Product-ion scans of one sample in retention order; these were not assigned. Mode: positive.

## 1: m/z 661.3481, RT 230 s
235.087 = 35 / 279.134 = 27 / 375.196 = 28 / 376.188 = 68 / 383.181 = 23 / 424.232 = 50 / 431.254 = 32 / 456.227 = 21 / 458.237 = 100 / 459.241 = 26 / 473.242 = 22 / 474.236 = 22 / 570.280 = 26 / 583.303 = 22

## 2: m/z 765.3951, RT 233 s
229.153 = 100 / 230.156 = 17 / 231.121 = 12 / 231.162 = 11 / 258.110 = 14 / 341.178 = 13 / 355.161 = 33 / 356.162 = 18 / 357.214 = 14 / 583.308 = 26 / 584.323 = 12 / 616.238 = 11 / 620.292 = 10 / 640.229 = 11

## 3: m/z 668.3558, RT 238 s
137.074 = 13 / 166.087 = 19 / 195.111 = 13 / 212.137 = 17 / 263.139 = 100 / 264.140 = 16 / 295.172 = 22 / 311.168 = 17 / 323.168 = 30 / 368.010 = 15 / 375.206 = 14 / 401.215 = 15 / 555.290 = 17 / 665.367 = 16

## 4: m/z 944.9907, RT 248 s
136.005 = 78 / 244.124 = 94 / 311.143 = 83 / 336.760 = 82 / 356.166 = 80 / 472.932 = 69 / 528.339 = 85 / 550.363 = 80 / 571.968 = 82 / 583.238 = 72 / 698.250 = 69 / 781.934 = 89 / 790.809 = 100 / 799.346 = 68

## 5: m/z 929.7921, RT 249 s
226.119 = 13 / 246.278 = 9 / 267.127 = 10 / 279.134 = 100 / 280.134 = 13 / 313.156 = 10 / 319.801 = 9 / 397.964 = 11 / 504.251 = 25 / 561.321 = 12 / 722.704 = 10 / 778.893 = 9 / 779.407 = 16 / 813.306 = 9

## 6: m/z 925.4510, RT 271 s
179.099 = 5 / 287.142 = 5 / 499.948 = 5 / 600.816 = 5 / 703.972 = 5 / 730.249 = 5 / 774.842 = 5 / 814.436 = 6 / 858.845 = 4 / 876.129 = 5 / 922.010 = 100 / 922.133 = 6 / 922.156 = 5 / 923.014 = 23

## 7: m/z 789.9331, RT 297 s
169.129 = 9 / 229.153 = 100 / 230.158 = 14 / 317.122 = 9 / 326.185 = 16 / 341.138 = 9 / 353.209 = 9 / 373.151 = 15 / 458.237 = 20 / 486.235 = 12 / 488.686 = 9 / 650.344 = 15 / 668.359 = 12 / 766.415 = 9

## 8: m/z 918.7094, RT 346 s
110.066 = 52 / 135.001 = 100 / 159.110 = 47 / 220.103 = 48 / 294.205 = 57 / 373.868 = 54 / 393.330 = 53 / 424.196 = 47 / 427.240 = 56 / 476.963 = 58 / 531.052 = 44 / 678.728 = 44 / 767.043 = 50 / 818.987 = 53

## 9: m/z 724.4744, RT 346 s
132.990 = 17 / 135.080 = 16 / 272.164 = 14 / 291.983 = 12 / 308.882 = 12 / 343.212 = 15 / 373.188 = 14 / 437.194 = 100 / 438.192 = 35 / 438.423 = 15 / 439.205 = 15 / 478.858 = 16 / 520.835 = 12 / 559.106 = 15

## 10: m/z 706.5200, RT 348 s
181.159 = 12 / 184.074 = 11 / 187.074 = 12 / 244.258 = 12 / 268.281 = 12 / 310.269 = 50 / 310.309 = 12 / 419.240 = 100 / 420.243 = 23 / 421.245 = 12 / 452.092 = 11 / 587.139 = 13 / 588.874 = 11 / 590.148 = 12

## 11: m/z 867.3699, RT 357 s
93.875 = 15 / 135.000 = 13 / 205.111 = 11 / 227.751 = 11 / 272.984 = 12 / 382.301 = 12 / 422.179 = 14 / 438.190 = 18 / 453.166 = 100 / 454.170 = 39 / 455.165 = 17 / 669.972 = 13 / 690.665 = 12 / 794.402 = 15

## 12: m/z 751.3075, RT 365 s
143.047 = 6 / 152.033 = 6 / 159.074 = 8 / 215.127 = 8 / 232.110 = 8 / 337.105 = 6 / 356.347 = 7 / 370.198 = 7 / 373.806 = 7 / 437.193 = 100 / 438.194 = 39 / 439.200 = 10 / 461.192 = 7 / 641.145 = 7

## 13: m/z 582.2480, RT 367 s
109.065 = 9 / 143.087 = 9 / 163.076 = 8 / 166.109 = 11 / 184.067 = 8 / 217.838 = 9 / 258.158 = 8 / 284.980 = 8 / 302.944 = 10 / 315.041 = 12 / 326.814 = 9 / 388.006 = 9 / 437.192 = 100 / 438.201 = 49

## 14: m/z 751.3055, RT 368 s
260.049 = 6 / 332.799 = 7 / 337.107 = 27 / 338.112 = 6 / 361.260 = 8 / 437.195 = 100 / 438.193 = 26 / 438.813 = 6 / 439.202 = 8 / 453.171 = 7 / 458.127 = 6 / 576.957 = 7 / 627.158 = 6 / 749.503 = 7

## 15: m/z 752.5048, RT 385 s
184.098 = 5 / 239.906 = 6 / 281.694 = 5 / 337.102 = 13 / 338.111 = 7 / 338.300 = 32 / 339.302 = 6 / 343.120 = 5 / 361.964 = 6 / 437.192 = 100 / 438.195 = 35 / 439.202 = 9 / 546.247 = 5 / 570.980 = 5

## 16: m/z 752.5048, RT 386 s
215.056 = 5 / 222.896 = 6 / 297.131 = 6 / 337.104 = 16 / 338.104 = 9 / 338.304 = 65 / 338.351 = 7 / 350.010 = 6 / 381.264 = 6 / 435.186 = 6 / 437.193 = 100 / 438.198 = 29 / 439.202 = 7 / 443.243 = 7

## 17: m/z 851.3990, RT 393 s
156.085 = 9 / 168.035 = 9 / 192.127 = 9 / 258.097 = 11 / 372.681 = 9 / 374.856 = 10 / 379.861 = 9 / 437.191 = 100 / 438.197 = 31 / 438.260 = 9 / 526.918 = 9 / 600.285 = 9 / 794.610 = 10 / 807.995 = 9

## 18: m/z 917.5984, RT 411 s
120.000 = 12 / 339.289 = 36 / 340.295 = 20 / 422.213 = 13 / 438.292 = 41 / 480.308 = 46 / 481.313 = 15 / 482.262 = 100 / 483.269 = 36 / 496.346 = 14 / 499.029 = 13 / 553.961 = 13 / 745.108 = 12 / 899.635 = 14

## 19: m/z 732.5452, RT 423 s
66.026 = 14 / 89.062 = 17 / 146.983 = 14 / 184.073 = 100 / 186.078 = 14 / 311.958 = 14 / 339.281 = 16 / 353.258 = 15 / 377.046 = 13 / 421.232 = 21 / 549.488 = 13 / 611.172 = 14 / 669.387 = 15 / 672.450 = 14

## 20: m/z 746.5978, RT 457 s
137.135 = 8 / 177.107 = 9 / 184.071 = 100 / 185.078 = 19 / 337.092 = 12 / 387.289 = 16 / 406.724 = 8 / 414.900 = 7 / 418.869 = 10 / 464.142 = 10 / 478.918 = 8 / 587.221 = 10 / 605.547 = 9 / 651.901 = 8

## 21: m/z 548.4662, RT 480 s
87.046 = 9 / 88.072 = 9 / 102.089 = 7 / 133.987 = 6 / 164.926 = 7 / 207.993 = 8 / 219.170 = 40 / 270.277 = 100 / 271.288 = 11 / 305.209 = 8 / 385.878 = 9 / 478.331 = 6 / 492.402 = 8 / 548.468 = 31

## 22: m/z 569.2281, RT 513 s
115.075 = 13 / 151.098 = 12 / 152.008 = 12 / 157.107 = 12 / 169.084 = 42 / 176.993 = 12 / 195.117 = 14 / 197.079 = 13 / 257.156 = 12 / 297.165 = 17 / 298.309 = 100 / 299.315 = 24 / 420.233 = 13 / 569.223 = 17

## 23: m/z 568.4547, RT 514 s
102.087 = 11 / 124.934 = 10 / 164.930 = 11 / 169.086 = 25 / 181.088 = 9 / 182.086 = 10 / 197.076 = 9 / 241.104 = 12 / 242.004 = 12 / 298.308 = 100 / 299.312 = 23 / 459.260 = 10 / 527.342 = 11 / 568.460 = 81

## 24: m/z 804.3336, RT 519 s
108.999 = 16 / 151.015 = 16 / 165.116 = 18 / 167.045 = 25 / 168.038 = 26 / 184.041 = 18 / 184.072 = 100 / 185.074 = 18 / 216.921 = 22 / 244.094 = 17 / 607.339 = 15 / 659.283 = 37 / 660.300 = 24 / 764.199 = 18

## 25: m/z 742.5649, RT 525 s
109.063 = 8 / 124.887 = 8 / 134.017 = 9 / 136.010 = 9 / 148.004 = 8 / 169.026 = 8 / 184.072 = 100 / 190.928 = 8 / 351.228 = 8 / 415.953 = 8 / 439.151 = 8 / 681.474 = 12 / 736.872 = 8 / 742.566 = 15

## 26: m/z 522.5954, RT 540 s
93.862 = 15 / 119.085 = 15 / 140.070 = 13 / 149.070 = 14 / 184.892 = 24 / 252.902 = 13 / 260.823 = 18 / 301.289 = 15 / 324.196 = 15 / 327.225 = 24 / 333.068 = 15 / 337.170 = 13 / 391.952 = 14 / 522.592 = 100

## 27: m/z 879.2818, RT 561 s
86.096 = 4 / 116.052 = 5 / 172.115 = 6 / 184.073 = 14 / 216.102 = 6 / 286.040 = 5 / 471.105 = 100 / 471.172 = 4 / 472.105 = 19 / 473.101 = 65 / 474.105 = 17 / 474.154 = 4 / 475.105 = 15 / 603.538 = 5

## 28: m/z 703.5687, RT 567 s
82.037 = 9 / 86.094 = 9 / 176.066 = 8 / 184.073 = 100 / 185.074 = 20 / 288.144 = 8 / 335.027 = 9 / 337.273 = 8 / 338.267 = 12 / 339.289 = 12 / 344.790 = 8 / 364.266 = 8 / 535.404 = 10 / 561.516 = 10

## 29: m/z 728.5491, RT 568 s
95.086 = 10 / 109.063 = 9 / 118.085 = 9 / 126.957 = 9 / 139.151 = 9 / 184.073 = 100 / 215.147 = 12 / 229.182 = 9 / 339.288 = 16 / 392.003 = 9 / 417.907 = 9 / 545.460 = 12 / 585.535 = 10 / 588.545 = 9

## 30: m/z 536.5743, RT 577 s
85.061 = 17 / 102.113 = 20 / 135.001 = 12 / 147.011 = 20 / 270.314 = 25 / 282.278 = 41 / 318.994 = 12 / 330.208 = 12 / 342.200 = 13 / 342.807 = 14 / 372.297 = 12 / 392.191 = 15 / 431.139 = 12 / 536.570 = 100

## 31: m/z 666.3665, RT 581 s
270.896 = 12 / 271.207 = 11 / 279.110 = 19 / 280.108 = 12 / 324.898 = 12 / 336.174 = 16 / 397.055 = 12 / 447.228 = 12 / 453.109 = 26 / 509.187 = 33 / 621.309 = 100 / 622.309 = 18 / 645.285 = 15 / 664.463 = 12

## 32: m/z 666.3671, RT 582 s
193.044 = 15 / 223.051 = 16 / 243.172 = 16 / 271.206 = 22 / 279.112 = 19 / 453.123 = 20 / 475.396 = 17 / 509.186 = 62 / 510.184 = 22 / 565.249 = 27 / 566.253 = 16 / 621.306 = 100 / 622.310 = 56 / 623.323 = 20

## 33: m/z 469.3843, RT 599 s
66.095 = 8 / 133.084 = 12 / 176.065 = 18 / 213.082 = 11 / 214.215 = 13 / 231.084 = 13 / 233.071 = 9 / 272.302 = 10 / 285.138 = 8 / 436.294 = 9 / 466.496 = 10 / 466.525 = 12 / 467.549 = 8 / 469.385 = 100

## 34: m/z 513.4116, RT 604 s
90.972 = 12 / 132.985 = 14 / 147.081 = 17 / 168.035 = 16 / 177.109 = 12 / 184.886 = 21 / 202.192 = 15 / 242.076 = 13 / 242.125 = 13 / 254.276 = 12 / 290.019 = 14 / 510.563 = 15 / 510.581 = 22 / 513.412 = 100

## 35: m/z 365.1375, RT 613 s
130.158 = 79 / 138.905 = 70 / 151.015 = 85 / 184.897 = 71 / 212.154 = 82 / 213.116 = 73 / 219.013 = 80 / 240.266 = 89 / 265.161 = 91 / 270.304 = 50 / 273.247 = 82 / 278.749 = 100 / 282.699 = 79 / 363.239 = 62

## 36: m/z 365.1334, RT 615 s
90.978 = 58 / 105.008 = 70 / 135.001 = 72 / 151.006 = 58 / 158.969 = 84 / 164.195 = 58 / 167.037 = 75 / 168.892 = 86 / 184.890 = 100 / 216.093 = 64 / 253.760 = 50 / 306.063 = 46 / 320.289 = 74 / 345.160 = 72

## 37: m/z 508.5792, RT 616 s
107.970 = 10 / 142.937 = 9 / 163.003 = 9 / 184.891 = 13 / 190.944 = 11 / 237.112 = 9 / 241.269 = 10 / 269.236 = 8 / 282.272 = 14 / 299.029 = 9 / 371.922 = 9 / 373.226 = 10 / 380.823 = 9 / 508.581 = 100

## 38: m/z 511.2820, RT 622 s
90.974 = 8 / 135.008 = 8 / 142.937 = 100 / 142.964 = 11 / 144.933 = 9 / 168.035 = 8 / 203.021 = 9 / 226.951 = 8 / 260.951 = 9 / 371.221 = 8 / 377.185 = 9 / 508.578 = 89 / 508.704 = 8 / 509.586 = 58

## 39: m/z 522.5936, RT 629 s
86.109 = 74 / 88.079 = 69 / 124.085 = 72 / 135.000 = 93 / 158.964 = 70 / 171.028 = 69 / 185.893 = 77 / 186.197 = 72 / 255.136 = 81 / 268.298 = 65 / 270.278 = 100 / 299.879 = 68 / 321.118 = 70 / 377.085 = 74

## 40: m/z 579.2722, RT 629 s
115.043 = 16 / 142.938 = 19 / 164.919 = 100 / 169.083 = 14 / 180.109 = 17 / 216.922 = 31 / 231.058 = 13 / 307.112 = 19 / 363.172 = 17 / 420.238 = 17 / 473.972 = 14 / 535.340 = 13 / 536.577 = 18 / 537.568 = 14

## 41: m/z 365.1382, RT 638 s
90.984 = 71 / 104.008 = 56 / 124.084 = 77 / 131.085 = 80 / 151.030 = 67 / 158.964 = 63 / 162.997 = 80 / 175.036 = 85 / 225.083 = 87 / 253.117 = 100 / 261.160 = 67 / 305.284 = 59 / 326.333 = 67 / 363.281 = 52

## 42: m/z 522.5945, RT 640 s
90.974 = 16 / 102.090 = 16 / 148.007 = 19 / 158.961 = 22 / 162.072 = 15 / 162.909 = 16 / 177.118 = 14 / 185.910 = 17 / 203.135 = 14 / 268.303 = 14 / 270.325 = 16 / 283.259 = 21 / 332.946 = 15 / 522.590 = 100

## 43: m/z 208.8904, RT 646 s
80.945 = 13 / 83.061 = 15 / 107.067 = 12 / 108.044 = 12 / 124.087 = 21 / 125.090 = 15 / 148.087 = 23 / 149.068 = 16 / 149.102 = 12 / 150.065 = 100 / 165.112 = 28 / 166.101 = 13 / 166.129 = 11 / 187.992 = 14

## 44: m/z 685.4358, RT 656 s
147.014 = 17 / 176.068 = 17 / 203.063 = 15 / 203.123 = 15 / 268.823 = 22 / 272.230 = 14 / 312.056 = 14 / 317.863 = 17 / 338.814 = 14 / 365.015 = 18 / 390.811 = 15 / 445.838 = 15 / 610.479 = 13 / 685.439 = 100

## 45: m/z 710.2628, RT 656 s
168.043 = 11 / 224.870 = 13 / 333.060 = 17 / 551.335 = 13 / 552.333 = 16 / 613.203 = 17 / 667.236 = 89 / 668.237 = 75 / 669.232 = 100 / 670.236 = 29 / 671.217 = 29 / 685.243 = 35 / 687.242 = 16 / 708.261 = 15

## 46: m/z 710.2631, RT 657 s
172.009 = 7 / 305.948 = 8 / 651.207 = 9 / 664.460 = 9 / 667.071 = 9 / 667.238 = 100 / 668.243 = 52 / 669.237 = 68 / 670.237 = 19 / 671.217 = 18 / 685.249 = 14 / 687.252 = 10 / 708.270 = 14 / 710.268 = 11

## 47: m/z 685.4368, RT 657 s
90.974 = 13 / 100.124 = 14 / 124.093 = 17 / 176.065 = 13 / 177.126 = 14 / 178.119 = 14 / 205.109 = 15 / 222.885 = 13 / 264.849 = 13 / 272.896 = 13 / 423.252 = 14 / 447.726 = 14 / 666.475 = 13 / 685.439 = 100

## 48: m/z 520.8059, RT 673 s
63.930 = 49 / 80.948 = 46 / 135.001 = 41 / 158.964 = 64 / 160.041 = 46 / 184.886 = 100 / 228.916 = 43 / 236.097 = 51 / 242.304 = 47 / 268.268 = 41 / 284.021 = 44 / 315.136 = 41 / 319.079 = 45 / 381.339 = 43

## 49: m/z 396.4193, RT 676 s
80.948 = 17 / 90.978 = 39 / 123.114 = 13 / 158.964 = 13 / 195.012 = 13 / 195.118 = 12 / 200.196 = 13 / 200.855 = 12 / 214.897 = 12 / 284.810 = 15 / 300.148 = 14 / 335.217 = 13 / 394.216 = 14 / 396.418 = 100

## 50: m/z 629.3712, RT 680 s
89.054 = 9 / 131.851 = 10 / 135.010 = 9 / 147.019 = 11 / 156.013 = 10 / 158.959 = 18 / 176.069 = 17 / 216.910 = 17 / 223.099 = 9 / 276.111 = 13 / 375.081 = 10 / 443.349 = 10 / 627.559 = 10 / 629.372 = 100

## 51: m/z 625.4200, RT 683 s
162.996 = 18 / 216.922 = 20 / 226.951 = 22 / 233.024 = 20 / 258.014 = 17 / 304.808 = 17 / 421.224 = 18 / 439.199 = 51 / 440.209 = 24 / 495.267 = 100 / 496.267 = 57 / 551.326 = 83 / 552.327 = 26 / 607.385 = 54

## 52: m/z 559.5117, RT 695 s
90.981 = 31 / 104.008 = 13 / 138.979 = 14 / 162.993 = 21 / 168.035 = 22 / 176.063 = 23 / 199.004 = 16 / 216.921 = 16 / 233.031 = 13 / 262.243 = 17 / 263.958 = 15 / 295.895 = 21 / 471.260 = 14 / 559.513 = 100

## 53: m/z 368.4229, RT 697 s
107.053 = 14 / 107.972 = 11 / 109.099 = 12 / 123.046 = 16 / 135.114 = 12 / 162.049 = 12 / 174.067 = 10 / 184.892 = 11 / 200.021 = 12 / 213.111 = 10 / 270.151 = 16 / 324.994 = 12 / 325.323 = 12 / 368.420 = 100

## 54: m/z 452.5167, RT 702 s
90.974 = 14 / 119.087 = 14 / 122.988 = 16 / 133.001 = 15 / 134.023 = 12 / 135.002 = 22 / 162.051 = 13 / 174.944 = 13 / 175.031 = 14 / 194.155 = 13 / 216.967 = 12 / 228.270 = 13 / 261.955 = 15 / 452.517 = 100

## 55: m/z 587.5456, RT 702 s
90.978 = 8 / 104.010 = 7 / 120.008 = 8 / 135.003 = 7 / 158.967 = 8 / 200.859 = 7 / 216.927 = 9 / 226.954 = 12 / 321.919 = 9 / 345.757 = 7 / 419.910 = 7 / 477.482 = 7 / 553.323 = 7 / 587.543 = 100

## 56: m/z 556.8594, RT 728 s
133.007 = 35 / 147.015 = 35 / 158.964 = 53 / 175.034 = 38 / 216.922 = 43 / 226.951 = 100 / 270.295 = 71 / 312.289 = 40 / 321.996 = 37 / 326.812 = 35 / 386.959 = 37 / 400.811 = 37 / 508.550 = 59 / 509.551 = 77

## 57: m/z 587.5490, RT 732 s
123.079 = 7 / 135.000 = 9 / 158.966 = 11 / 184.887 = 7 / 207.897 = 8 / 218.916 = 7 / 319.674 = 7 / 359.175 = 7 / 384.015 = 7 / 432.413 = 8 / 459.318 = 12 / 519.268 = 7 / 586.038 = 7 / 587.546 = 100

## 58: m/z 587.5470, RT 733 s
89.063 = 9 / 90.976 = 15 / 132.990 = 8 / 162.052 = 8 / 184.889 = 9 / 210.922 = 8 / 216.919 = 13 / 226.947 = 9 / 233.030 = 12 / 260.967 = 8 / 320.042 = 9 / 530.112 = 9 / 585.122 = 9 / 587.549 = 100

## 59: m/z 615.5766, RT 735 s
160.033 = 17 / 166.105 = 13 / 176.026 = 13 / 216.925 = 38 / 221.080 = 14 / 226.952 = 20 / 241.086 = 29 / 286.007 = 14 / 287.006 = 14 / 301.064 = 13 / 355.069 = 15 / 356.073 = 15 / 357.062 = 20 / 615.578 = 100

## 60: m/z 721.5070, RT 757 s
176.064 = 12 / 185.079 = 13 / 216.917 = 23 / 226.951 = 17 / 233.919 = 20 / 305.997 = 13 / 495.278 = 18 / 496.261 = 14 / 523.939 = 13 / 551.332 = 28 / 663.450 = 26 / 664.453 = 25 / 685.434 = 100 / 721.518 = 14

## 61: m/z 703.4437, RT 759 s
184.077 = 33 / 216.913 = 13 / 226.876 = 12 / 226.945 = 14 / 495.266 = 21 / 551.332 = 22 / 561.514 = 13 / 607.388 = 59 / 663.448 = 30 / 685.436 = 100 / 686.434 = 41 / 687.434 = 19 / 701.403 = 27 / 701.554 = 15

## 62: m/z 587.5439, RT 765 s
46.900 = 13 / 90.978 = 14 / 175.136 = 12 / 189.025 = 12 / 200.952 = 12 / 206.914 = 12 / 216.922 = 26 / 228.817 = 13 / 233.022 = 19 / 254.123 = 13 / 263.987 = 13 / 314.014 = 13 / 369.062 = 12 / 587.539 = 100

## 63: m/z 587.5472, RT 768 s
122.984 = 16 / 184.976 = 14 / 190.020 = 17 / 200.851 = 13 / 208.886 = 14 / 211.984 = 15 / 216.929 = 31 / 236.898 = 15 / 282.135 = 15 / 324.902 = 13 / 335.074 = 17 / 352.974 = 13 / 527.407 = 17 / 587.542 = 100

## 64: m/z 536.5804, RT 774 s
147.014 = 14 / 164.001 = 16 / 190.022 = 18 / 216.921 = 40 / 217.050 = 14 / 226.951 = 26 / 264.260 = 17 / 282.042 = 14 / 282.274 = 32 / 299.306 = 32 / 366.795 = 16 / 419.066 = 15 / 534.562 = 32 / 536.575 = 100

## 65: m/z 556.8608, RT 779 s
88.044 = 51 / 104.010 = 53 / 107.970 = 63 / 158.970 = 100 / 160.035 = 60 / 169.055 = 55 / 184.881 = 55 / 204.983 = 58 / 226.951 = 100 / 228.256 = 50 / 241.987 = 64 / 277.153 = 58 / 311.300 = 93 / 385.181 = 51

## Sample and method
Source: Homo sapiens
Instrument: maXis
Sample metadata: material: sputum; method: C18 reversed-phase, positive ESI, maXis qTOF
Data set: Cross Sectional CF Sputum Samples
